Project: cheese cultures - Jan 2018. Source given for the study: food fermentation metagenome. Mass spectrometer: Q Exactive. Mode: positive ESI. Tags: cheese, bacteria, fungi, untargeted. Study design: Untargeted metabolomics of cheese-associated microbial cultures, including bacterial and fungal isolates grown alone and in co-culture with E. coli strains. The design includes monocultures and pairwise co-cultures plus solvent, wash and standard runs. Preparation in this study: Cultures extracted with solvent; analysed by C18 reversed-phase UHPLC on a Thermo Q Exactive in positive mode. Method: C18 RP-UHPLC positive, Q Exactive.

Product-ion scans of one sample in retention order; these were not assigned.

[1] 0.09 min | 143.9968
{"ions": {"56.965": 3, "78.997": 3, "79.018": 6, "84.960": 100, "88.023": 4, "97.008": 12, "102.013": 3, "102.970": 18, "120.024": 42, "120.981": 6, "121.966": 6, "122.019": 78}}

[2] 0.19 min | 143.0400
{"ions": {"56.965": 2, "60.987": 2, "70.013": 2, "72.937": 4, "78.997": 4, "79.018": 14, "84.960": 100, "88.023": 10, "97.008": 17, "102.013": 7, "102.970": 22, "113.964": 3, "120.024": 96, "120.981": 7, "143.040": 4}}

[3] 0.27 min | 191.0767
{"ions": {"62.982": 17, "128.019": 2, "151.048": 3, "173.030": 62, "174.014": 6, "174.033": 2, "174.998": 3, "191.076": 100}}

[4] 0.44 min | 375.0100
{"ions": {"227.975": 42, "243.970": 11, "351.948": 6, "375.010": 100}}

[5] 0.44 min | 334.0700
{"ions": {"56.965": 5, "142.017": 42, "160.028": 22, "161.966": 7, "185.023": 6, "186.007": 7, "192.911": 7, "203.033": 100, "203.070": 21, "204.018": 52, "206.016": 18, "221.044": 45, "221.080": 8, "222.029": 31, "224.027": 31, "226.052": 5, "304.000": 5, "315.924": 5, "317.046": 6, "334.074": 25}}

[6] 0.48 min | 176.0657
{"ions": {"55.935": 14, "70.958": 2, "72.937": 3, "84.960": 2, "88.021": 8, "88.968": 16, "90.948": 6, "97.008": 7, "106.992": 10, "107.950": 7, "125.003": 30, "125.961": 12, "128.951": 37, "130.032": 7, "130.981": 2, "135.945": 15, "146.961": 33, "153.956": 17, "153.998": 3, "158.002": 3, "158.961": 2, "176.066": 100}}

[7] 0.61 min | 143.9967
{"ions": {"56.965": 4, "70.013": 3, "78.997": 4, "79.018": 18, "84.960": 100, "88.023": 9, "97.008": 14, "102.013": 3, "102.970": 19, "120.024": 48, "120.981": 7, "121.966": 5, "122.019": 92}}

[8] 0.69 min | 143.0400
{"ions": {"56.965": 4, "60.987": 2, "70.013": 7, "72.937": 3, "78.997": 4, "79.018": 41, "84.960": 97, "88.023": 23, "97.008": 19, "102.013": 8, "102.970": 18, "113.964": 3, "120.023": 100, "120.981": 7, "143.040": 4}}

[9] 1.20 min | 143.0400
{"ions": {"56.965": 4, "70.013": 6, "72.937": 6, "78.997": 5, "79.018": 39, "84.960": 100, "88.023": 21, "90.947": 2, "97.008": 19, "102.013": 7, "102.970": 20, "113.964": 4, "120.023": 98, "120.981": 7, "143.039": 4}}

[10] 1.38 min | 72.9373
{"ions": {"55.055": 99, "55.935": 15, "56.050": 2, "56.058": 3, "57.058": 24, "72.937": 100}}

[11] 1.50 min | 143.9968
{"ions": {"56.965": 3, "78.997": 3, "79.018": 7, "84.960": 100, "88.023": 3, "97.008": 13, "102.013": 3, "102.970": 19, "120.024": 38, "120.981": 7, "121.966": 7, "122.019": 75}}

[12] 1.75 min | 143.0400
{"ions": {"56.965": 3, "70.013": 4, "72.937": 4, "78.997": 4, "79.018": 35, "84.960": 100, "88.023": 18, "90.947": 3, "97.008": 16, "102.013": 7, "102.970": 19, "113.963": 3, "120.023": 85, "120.981": 7, "143.039": 3}}

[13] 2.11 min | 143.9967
{"ions": {"56.965": 3, "70.013": 3, "78.997": 3, "79.018": 18, "84.960": 100, "88.023": 11, "97.008": 11, "102.013": 2, "102.970": 20, "104.008": 2, "120.023": 32, "120.981": 8, "121.966": 7, "122.019": 80, "143.997": 2}}

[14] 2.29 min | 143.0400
{"ions": {"56.965": 4, "70.013": 5, "72.937": 6, "78.997": 4, "79.018": 37, "84.960": 100, "88.023": 21, "90.948": 3, "97.008": 17, "102.013": 7, "102.970": 21, "113.964": 4, "120.024": 88, "120.981": 8, "125.986": 2, "143.040": 3}}

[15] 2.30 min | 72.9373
{"ions": {"55.055": 88, "55.935": 15, "56.050": 2, "56.058": 8, "57.058": 23, "61.011": 2, "62.990": 2, "72.937": 100}}

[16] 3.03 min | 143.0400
{"ions": {"72.937": 3, "78.997": 5, "79.018": 13, "84.960": 91, "88.023": 7, "97.008": 19, "102.013": 7, "102.970": 17, "113.964": 3, "120.024": 100, "120.981": 6, "143.039": 3}}

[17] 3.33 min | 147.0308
{"ions": {"55.935": 11, "64.928": 12, "70.958": 3, "72.937": 3, "78.997": 5, "88.952": 27, "88.968": 10, "97.007": 51, "105.954": 11, "106.963": 5, "120.024": 21, "122.019": 25, "123.022": 13, "123.964": 75, "124.015": 100, "128.951": 56, "130.008": 22, "130.029": 11, "142.025": 11, "147.031": 5}}

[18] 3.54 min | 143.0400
{"ions": {"56.965": 10, "70.013": 16, "78.997": 3, "79.018": 100, "84.960": 37, "88.023": 50, "97.008": 10, "97.028": 2, "102.013": 4, "102.970": 7, "120.023": 52, "120.981": 3, "143.039": 2}}

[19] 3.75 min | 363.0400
{"ions": {"67.968": 3, "84.960": 6, "180.044": 4, "198.056": 4, "208.039": 30, "226.050": 6, "323.055": 14, "335.049": 31, "353.059": 100, "354.063": 7, "363.043": 49}}

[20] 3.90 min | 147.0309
{"ions": {"55.935": 2, "64.928": 11, "64.955": 3, "78.997": 7, "88.952": 11, "88.968": 3, "97.008": 29, "105.954": 8, "106.963": 3, "120.023": 9, "122.019": 21, "123.023": 11, "123.964": 57, "124.015": 100, "128.951": 18, "130.008": 9, "130.029": 2, "142.025": 12, "147.031": 9}}

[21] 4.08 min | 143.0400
{"ions": {"56.965": 8, "60.958": 4, "70.013": 18, "78.997": 3, "79.018": 100, "84.960": 39, "88.023": 48, "97.008": 13, "102.013": 6, "102.970": 8, "120.024": 66, "120.981": 3, "143.039": 3}}

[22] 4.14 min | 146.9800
{"ions": {"64.928": 7, "64.955": 3, "88.953": 10, "97.008": 23, "102.989": 2, "105.953": 4, "120.024": 8, "122.019": 32, "123.023": 19, "123.964": 50, "124.015": 100, "128.951": 13, "130.008": 7, "142.025": 10, "146.981": 2}}

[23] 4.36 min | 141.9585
{"ions": {"56.965": 5, "58.961": 3, "60.045": 3, "60.958": 7, "70.013": 9, "72.937": 5, "75.100": 3, "78.997": 4, "79.018": 50, "88.023": 30, "90.948": 2, "97.008": 17, "100.024": 5, "102.013": 7, "113.964": 5, "118.968": 8, "120.024": 100, "131.974": 2}}

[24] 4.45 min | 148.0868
{"ions": {"78.997": 6, "88.953": 23, "89.940": 24, "97.008": 66, "106.963": 6, "107.060": 6, "107.950": 25, "120.024": 29, "121.028": 6, "122.019": 5, "124.015": 17, "125.961": 42, "130.008": 23, "130.966": 32, "148.086": 100}}

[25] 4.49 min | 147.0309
{"ions": {"64.928": 14, "64.955": 8, "88.952": 12, "97.008": 19, "102.989": 3, "105.954": 9, "120.023": 8, "122.019": 26, "123.023": 10, "123.964": 66, "124.015": 100, "128.951": 10, "129.070": 5, "130.008": 3, "130.029": 2, "142.026": 12, "147.031": 9}}

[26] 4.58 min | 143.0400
{"ions": {"56.965": 9, "60.958": 4, "70.013": 18, "78.997": 2, "79.018": 100, "84.960": 24, "88.023": 48, "97.008": 9, "102.013": 3, "102.970": 5, "120.024": 44, "143.040": 2}}

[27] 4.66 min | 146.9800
{"ions": {"64.928": 8, "64.955": 8, "78.997": 3, "83.013": 2, "88.953": 7, "97.008": 16, "105.954": 7, "120.023": 6, "122.019": 32, "123.015": 2, "123.023": 16, "123.964": 58, "124.015": 100, "128.951": 3, "130.008": 3, "142.025": 13, "146.980": 3}}

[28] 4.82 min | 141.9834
{"ions": {"56.965": 12, "60.958": 3, "70.013": 17, "78.997": 3, "79.018": 100, "81.014": 2, "84.960": 36, "88.023": 47, "97.008": 11, "102.013": 2, "102.970": 7, "104.008": 2, "120.023": 28, "120.981": 2, "121.966": 8, "122.019": 76}}

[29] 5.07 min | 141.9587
{"ions": {"56.965": 9, "60.958": 4, "70.013": 18, "79.018": 100, "88.023": 51, "97.008": 5, "97.028": 2, "100.024": 2, "102.013": 3, "118.968": 5, "120.024": 30}}

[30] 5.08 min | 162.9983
{"ions": {"80.945": 9, "82.014": 21, "84.960": 8, "100.024": 100, "116.966": 19, "118.035": 36, "121.064": 2, "121.958": 6, "122.019": 5, "122.071": 2, "123.041": 8, "138.034": 3, "139.982": 45, "140.030": 53, "141.051": 2}}

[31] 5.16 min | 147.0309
{"ions": {"64.928": 12, "64.955": 10, "83.013": 6, "88.953": 5, "97.008": 10, "102.989": 2, "104.908": 2, "105.954": 7, "120.024": 2, "122.019": 18, "123.023": 11, "123.964": 77, "124.015": 100, "128.951": 2, "142.026": 10, "147.031": 10}}

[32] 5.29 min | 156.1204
{"ions": {"56.965": 24, "72.937": 8, "73.938": 3, "74.097": 5, "74.938": 13, "77.042": 10, "87.062": 6, "92.948": 4, "93.037": 7, "97.991": 8, "105.073": 100, "106.071": 3, "113.964": 7, "114.966": 5, "115.094": 3, "115.964": 42, "116.002": 4, "121.068": 3, "128.089": 6, "130.063": 3, "133.104": 27, "133.975": 15}}

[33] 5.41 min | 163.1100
{"ions": {"80.945": 3, "82.014": 14, "100.024": 100, "116.966": 5, "118.035": 34, "121.064": 2, "123.040": 10, "123.080": 5, "135.080": 3, "139.982": 13, "140.030": 24, "140.972": 3, "141.051": 4, "145.065": 4, "163.112": 20}}

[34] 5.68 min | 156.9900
{"ions": {"56.965": 23, "72.937": 5, "74.938": 28, "77.042": 10, "87.062": 5, "92.948": 11, "93.037": 7, "97.991": 7, "105.073": 100, "106.072": 6, "106.077": 3, "113.964": 5, "115.094": 3, "115.964": 86, "116.001": 3, "121.068": 3, "125.002": 4, "128.089": 5, "133.104": 22, "133.975": 26, "134.105": 3, "156.990": 5}}

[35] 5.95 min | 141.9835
{"ions": {"56.965": 9, "59.931": 2, "60.958": 3, "70.013": 19, "79.018": 100, "88.023": 50, "118.967": 10, "120.024": 9}}

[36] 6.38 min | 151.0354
{"ions": {"70.942": 55, "70.958": 44, "71.941": 37, "71.952": 77, "88.004": 69, "88.952": 21, "88.968": 21, "89.002": 52, "97.010": 40, "98.007": 31, "100.014": 15, "101.011": 12, "110.071": 11, "111.020": 19, "111.968": 100, "111.984": 25, "112.018": 15, "112.967": 31, "115.964": 18, "117.960": 13, "129.979": 47, "130.977": 13}}

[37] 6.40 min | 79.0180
{"ions": {"52.019": 1, "53.003": 3, "56.965": 4, "61.011": 21, "62.019": 6, "62.990": 3, "63.998": 68, "79.021": 100}}

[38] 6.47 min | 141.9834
{"ions": {"56.965": 11, "70.013": 21, "79.018": 100, "88.023": 47, "97.028": 2, "118.967": 8, "120.024": 3}}

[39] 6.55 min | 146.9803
{"ions": {"64.928": 17, "64.955": 4, "83.013": 6, "97.008": 2, "105.954": 11, "122.019": 6, "123.022": 3, "123.964": 100, "124.015": 26, "142.025": 5, "146.980": 9}}

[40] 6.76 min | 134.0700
{"ions": {"63.045": 2, "71.029": 49, "74.938": 3, "76.033": 2, "89.002": 12, "90.001": 63, "91.001": 26, "93.045": 3, "94.045": 3, "98.008": 6, "99.006": 45, "100.006": 20, "101.011": 11, "107.049": 11, "113.017": 5, "119.957": 17, "121.957": 12, "121.966": 3, "130.932": 2, "134.071": 100}}

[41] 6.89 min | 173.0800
{"ions": {"89.071": 2, "89.940": 3, "90.903": 6, "99.003": 10, "107.950": 6, "122.019": 63, "125.961": 11, "130.966": 12, "131.930": 6, "131.968": 3, "132.004": 14, "132.081": 5, "145.034": 2, "148.977": 36, "149.940": 18, "149.979": 20, "150.014": 100, "173.079": 41}}

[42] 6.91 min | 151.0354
{"ions": {"70.942": 28, "70.958": 40, "71.940": 20, "71.952": 57, "88.004": 100, "88.968": 15, "89.002": 73, "97.010": 55, "98.007": 47, "100.014": 23, "101.011": 18, "111.020": 44, "111.968": 62, "111.984": 17, "112.018": 32, "112.966": 23, "115.964": 27, "117.959": 17, "129.979": 23, "130.977": 12, "133.974": 14, "138.980": 11}}

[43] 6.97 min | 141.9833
{"ions": {"56.965": 9, "70.013": 20, "79.018": 100, "88.023": 45, "118.967": 9}}

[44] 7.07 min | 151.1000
{"ions": {"69.045": 4, "78.999": 6, "83.060": 3, "87.004": 12, "88.004": 100, "93.045": 3, "97.009": 60, "100.024": 6, "106.015": 4, "109.076": 6, "110.071": 10, "111.020": 46, "111.066": 4, "113.964": 4, "115.964": 25, "124.087": 5, "128.019": 15, "133.975": 12, "134.071": 6, "138.980": 12, "146.030": 3, "151.098": 9}}

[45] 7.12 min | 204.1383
{"ions": {"72.937": 3, "113.964": 60, "121.957": 2, "131.974": 23, "139.982": 3, "154.990": 8, "163.050": 1, "163.098": 1, "187.098": 1, "189.115": 3, "204.138": 100}}

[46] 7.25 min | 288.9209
{"ions": {"53.960": 2, "84.960": 6, "85.081": 3, "90.977": 100, "102.971": 3, "136.881": 3, "204.799": 3, "220.935": 20, "224.896": 5, "237.909": 5, "242.907": 10}}

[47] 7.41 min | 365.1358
{"ions": {"65.084": 2, "206.929": 14, "214.760": 3, "217.995": 2, "224.940": 12, "318.927": 4, "351.729": 2, "365.136": 100}}

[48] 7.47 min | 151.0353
{"ions": {"70.942": 11, "70.958": 16, "71.940": 13, "71.952": 19, "88.004": 100, "89.002": 68, "97.009": 53, "98.007": 37, "100.014": 22, "101.011": 14, "111.020": 38, "111.968": 18, "111.984": 8, "112.018": 31, "112.967": 12, "115.964": 23, "117.959": 16, "129.979": 7, "133.974": 14, "135.970": 9, "138.980": 9, "140.975": 8}}

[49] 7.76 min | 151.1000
{"ions": {"69.045": 3, "78.999": 6, "83.060": 3, "87.004": 5, "88.004": 100, "97.009": 57, "106.015": 3, "109.076": 3, "110.071": 7, "111.020": 43, "113.964": 3, "115.964": 23, "116.972": 2, "120.025": 2, "124.087": 4, "128.019": 6, "133.974": 12, "134.071": 5, "138.980": 10, "151.098": 6}}

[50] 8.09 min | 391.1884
{"ions": {"132.057": 3, "149.023": 18, "153.044": 4, "178.818": 3, "391.188": 100}}

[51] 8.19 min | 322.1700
{"ions": {"239.093": 5, "251.081": 6, "252.089": 47, "253.097": 4, "265.097": 100, "266.100": 11, "276.853": 6, "308.150": 8, "322.167": 48}}

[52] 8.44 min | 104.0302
{"ions": {"58.066": 100, "60.081": 3, "60.958": 4, "62.929": 3, "100.062": 3}}

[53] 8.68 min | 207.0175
{"ions": {"84.960": 4, "115.964": 100, "116.973": 4, "133.975": 34, "156.991": 10, "165.991": 8, "184.001": 13, "207.017": 2}}

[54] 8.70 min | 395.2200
{"ions": {"115.964": 34, "116.972": 39, "116.984": 20, "131.000": 19, "145.016": 11, "158.995": 33, "167.036": 12, "170.995": 19, "173.011": 71, "174.990": 66, "177.006": 28, "181.052": 11, "185.011": 10, "187.027": 22, "189.006": 74, "199.026": 11, "203.021": 27, "209.083": 24, "313.167": 41, "331.177": 100, "349.188": 73, "354.193": 18}}

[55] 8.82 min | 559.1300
{"ions": {"80.948": 3, "84.905": 3, "114.985": 3, "130.024": 3, "152.195": 3, "363.289": 4, "379.891": 3, "381.707": 3, "457.975": 3, "489.485": 3, "502.608": 4, "504.386": 4, "559.131": 100}}

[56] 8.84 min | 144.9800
{"ions": {"62.929": 17, "103.956": 11, "120.965": 3, "121.966": 100, "144.982": 12}}

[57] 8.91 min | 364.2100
{"ions": {"251.081": 8, "252.089": 5, "253.097": 9, "265.097": 100, "266.100": 9, "350.199": 3, "364.214": 19}}

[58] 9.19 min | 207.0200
{"ions": {"115.964": 100, "116.973": 4, "133.975": 33, "156.991": 11, "165.113": 2, "165.991": 8, "184.001": 13, "207.018": 3}}

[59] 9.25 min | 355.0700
{"ions": {"59.050": 10, "73.047": 33, "89.059": 3, "91.057": 100, "94.109": 2, "103.075": 57, "113.964": 5, "114.073": 3, "119.953": 2, "131.974": 3, "218.868": 11, "258.862": 3, "268.978": 10, "278.023": 3, "285.009": 42, "286.010": 3, "308.899": 24, "309.901": 3, "331.915": 4, "335.073": 3, "355.071": 36}}

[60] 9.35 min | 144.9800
{"ions": {"62.929": 18, "103.955": 12, "120.965": 2, "121.966": 100, "144.982": 12}}
